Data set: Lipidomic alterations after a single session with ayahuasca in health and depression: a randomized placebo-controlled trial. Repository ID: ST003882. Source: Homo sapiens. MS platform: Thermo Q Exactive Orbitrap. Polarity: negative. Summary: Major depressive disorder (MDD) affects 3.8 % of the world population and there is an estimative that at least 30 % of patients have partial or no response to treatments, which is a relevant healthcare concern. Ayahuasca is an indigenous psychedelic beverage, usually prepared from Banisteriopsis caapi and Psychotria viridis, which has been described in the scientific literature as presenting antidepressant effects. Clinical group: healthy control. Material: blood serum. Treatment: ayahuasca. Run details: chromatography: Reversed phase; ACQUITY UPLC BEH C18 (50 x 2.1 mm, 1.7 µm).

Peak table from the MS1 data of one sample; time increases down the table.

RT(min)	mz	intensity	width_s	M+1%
6.34	175.0974	7.5e4	13	-
6.34	233.9785	6.9e4	22	-
6.35	423.3842	1.1e5	60	-
6.35	375.2025	8.1e4	11	-
6.39	344.9987	9.0e4	51	-
6.39	253.1443	6.9e4	6	-
6.40	146.9713	1.3e5	23	-
6.40	217.0868	1.3e5	19	-
6.41	216.9162	1.2e5	27	-
6.41	385.9703	1.2e5	58	-
6.41	245.1029	7.0e4	8	-
6.42	224.0232	8.1e4	26	-
6.42	225.1131	7.1e4	10	-
6.45	112.0016	1.1e5	17	-
6.45	356.9768	9.4e4	29	-
6.45	145.0869	7.9e4	29	-
6.45	227.0924	6.9e4	16	-
6.46	141.0115	2.5e5	29	-
6.46	451.8752	8.7e4	18	-
6.47	148.9701	2.8e5	116	-
6.47	172.1060	8.7e4	8	-
6.47	157.0504	8.4e4	7	-
6.47	352.9486	8.2e4	22	-
6.47	492.2462	7.1e4	7	-
6.47	391.3160	7.1e4	9	-
6.47	231.0873	7.1e4	31	-
6.48	442.9795	1.4e5	11	-
6.48	274.9621	1.0e5	39	-
6.48	217.0202	7.1e4	18	-
6.50	131.0614	7.6e4	15	-
6.51	412.9502	9.0e4	30	-
6.51	412.8738	7.8e4	21	-
6.51	173.0454	7.5e4	31	-
6.53	301.1293	7.9e4	15	-
6.53	157.0355	7.1e4	15	-
6.55	407.2819	7.1e4	18	-
6.56	149.0606	7.4e4	5	-
6.56	253.1443	7.2e4	11	-
6.57	216.9854	7.6e4	10	-
6.57	167.0713	7.1e4	6	-
6.58	424.8561	8.0e4	67	-
6.58	371.1705	7.1e4	18	-
6.59	188.8975	2.4e5	114	-
6.59	465.3419	1.8e5	31	-
6.59	301.0106	1.0e5	32	-
6.59	431.2284	8.1e4	57	-
6.61	259.1188	8.3e4	45	-
6.61	229.1078	7.5e4	27	-
6.62	217.0894	1.3e5	10	-
6.62	286.9507	7.3e4	9	-
6.63	580.3618	1.3e5	11	-
6.64	311.2955	1.3e5	10	-
6.64	457.9982	9.3e4	60	-
6.64	183.0329	7.4e4	11	-
6.64	213.0769	7.1e4	7	-
6.66	532.9812	1.1e5	75	-
6.67	216.9190	1.3e5	18	-
6.67	327.2538	8.5e4	8	-
6.69	259.1552	9.3e4	7	-
6.71	215.1652	7.1e4	51	-
6.72	146.9721	1.4e5	18	-
6.72	403.1971	6.8e4	6	-
6.73	146.9597	1.2e5	4	-
6.73	147.0133	8.1e4	113	-
6.73	169.1234	7.5e4	10	-
6.73	412.8737	7.4e4	12	-
6.74	217.0871	1.3e5	10	-
6.74	442.8664	1.0e5	81	-
6.74	127.0764	1.0e5	37	-
6.74	391.3157	8.1e4	23	-
6.75	186.1135	1.0e5	14	-
6.75	547.3112	9.8e4	26	-
6.75	163.0400	9.3e4	75	-
6.75	301.0776	6.9e4	16	-
6.75	149.0606	6.9e4	23	-
6.77	451.8752	7.7e4	5	-
6.77	508.8128	7.6e4	22	-
6.77	428.9150	7.5e4	24	-
6.78	216.9888	1.6e5	83	-
6.78	146.9712	1.3e5	23	-
6.79	219.9990	7.8e4	58	-
6.79	301.1656	7.6e4	46	-
6.79	211.9313	7.3e4	17	-
6.79	214.1894	7.0e4	7	-
6.80	141.0112	2.5e5	27	-
6.82	591.2799	1.2e5	18	-
6.82	233.9785	8.7e4	27	-
6.82	286.9507	7.3e4	8	-
6.83	188.9717	7.5e4	13	-
6.83	283.1915	7.5e4	37	-
6.83	389.1817	7.1e4	38	-
6.84	165.0407	8.4e4	60	-
6.84	217.0208	7.2e4	25	-
6.84	356.9767	7.0e4	9	-
6.85	203.0297	1.7e5	93	-
6.85	352.9486	6.8e4	18	-
6.86	415.2337	1.0e5	42	-
6.86	229.1442	7.1e4	19	-
6.88	125.8999	9.9e4	31	-
6.88	469.3111	8.1e4	24	-
6.88	229.1077	7.2e4	12	-
6.88	403.1968	6.8e4	6	-
6.89	572.8045	8.7e4	29	-
6.89	418.9132	8.0e4	8	-
6.90	412.8738	8.2e4	15	-
6.90	410.1623	7.9e4	17	-
6.91	216.9850	7.5e4	33	-
6.93	275.0262	8.4e4	103	-
6.93	280.2361	7.7e4	14	-
6.94	141.0626	1.1e5	10	-
6.95	328.9589	2.7e5	161	-
6.95	347.8780	8.1e4	63	-
6.95	189.0074	7.8e4	6	-
6.95	136.8630	7.3e4	49	-
6.96	372.8653	8.1e4	35	-
6.96	140.9862	8.0e4	15	-
6.98	336.9520	7.3e4	21	-
6.98	332.8838	7.2e4	25	-
7.01	569.2223	7.1e4	8	-
7.01	225.1131	6.9e4	8	-
7.03	130.9921	1.8e5	36	-
7.04	530.3016	1.9e5	11	-
7.04	149.0093	8.1e4	24	-
7.05	540.3305	3.6e5	12	34
7.05	712.3354	1.9e5	11	-
7.05	146.9717	1.3e5	37	-
7.05	189.0073	7.3e4	4	-
7.05	173.0454	6.9e4	35	-
7.06	718.3517	1.0e5	8	-
7.06	622.3332	8.3e4	6	-
7.07	334.8965	2.4e5	117	-
7.07	543.2297	9.2e4	8	-
7.07	331.1762	8.5e4	17	-
7.07	510.3290	7.8e4	13	-
7.07	231.0873	7.6e4	27	-
7.07	140.9862	7.4e4	6	-
7.07	145.0868	7.0e4	12	-
7.07	301.1293	6.9e4	18	-
7.09	141.0112	2.5e5	18	-
7.09	480.3101	2.1e5	10	-
7.09	146.9598	1.3e5	20	-
7.09	175.0974	1.1e5	16	-
7.09	406.9360	9.6e4	28	-
7.09	257.2395	8.4e4	32	-
7.09	213.0769	7.1e4	6	-
7.09	157.9941	7.1e4	26	-
7.09	371.1705	6.9e4	18	-
7.10	393.2777	4.5e5	6	21
7.10	355.9777	4.0e5	116	-
7.10	373.8974	1.9e5	90	-
7.10	403.3066	1.6e5	7	-
7.10	237.9504	1.0e5	65	-
7.10	183.0046	8.2e4	91	-
7.11	219.9992	8.8e4	4	-
7.11	230.0280	7.6e4	24	-
7.11	407.2817	6.8e4	4	-
7.12	256.9194	1.0e5	89	-
7.12	169.0169	8.5e4	83	-
7.14	424.8563	8.0e4	17	-
7.14	371.2076	6.9e4	14	-
7.15	346.8785	3.3e5	121	-
7.15	846.6138	8.9e4	25	-
7.15	225.1132	8.8e4	18	-
7.15	253.1444	8.2e4	38	-
7.15	233.9784	8.0e4	13	-
7.16	330.9560	1.3e5	155	-
7.16	146.9597	1.2e5	7	-
7.16	171.0662	8.7e4	66	-
7.16	280.2362	7.7e4	10	-
7.16	301.0777	7.2e4	5	-
7.17	479.3229	8.1e4	25	-
7.17	522.2385	7.2e4	13	-
7.17	149.0606	7.2e4	16	-
7.17	418.9129	7.0e4	9	-
7.19	316.9247	8.1e4	10	-
7.19	290.9058	7.5e4	39	-
7.19	435.8613	7.4e4	4	-
7.20	141.0609	1.2e5	27	-
7.20	469.8851	1.1e5	19	-
7.21	356.9769	7.9e4	26	-
7.23	146.9596	1.0e5	6	-
7.23	572.8044	9.4e4	21	-
7.23	512.8380	7.2e4	19	-
7.25	465.3418	1.7e5	37	-
7.25	146.9720	1.4e5	15	-
7.25	234.9757	9.1e4	61	-
7.25	352.9488	7.7e4	20	-
7.26	662.3650	8.5e4	7	-
7.27	176.9809	7.0e4	13	-
7.28	141.0626	1.0e5	7	-
7.30	315.1449	1.2e5	32	-
7.30	182.9886	7.0e4	18	-
7.31	270.8986	1.1e5	29	-
7.31	255.1238	9.3e4	74	-
7.31	140.9862	7.3e4	12	-
7.32	581.3651	3.0e5	15	-
7.32	418.9129	7.8e4	11	-
7.32	116.9286	7.1e4	4	-
7.32	111.0200	7.0e4	24	-
7.33	217.0894	1.2e5	7	-
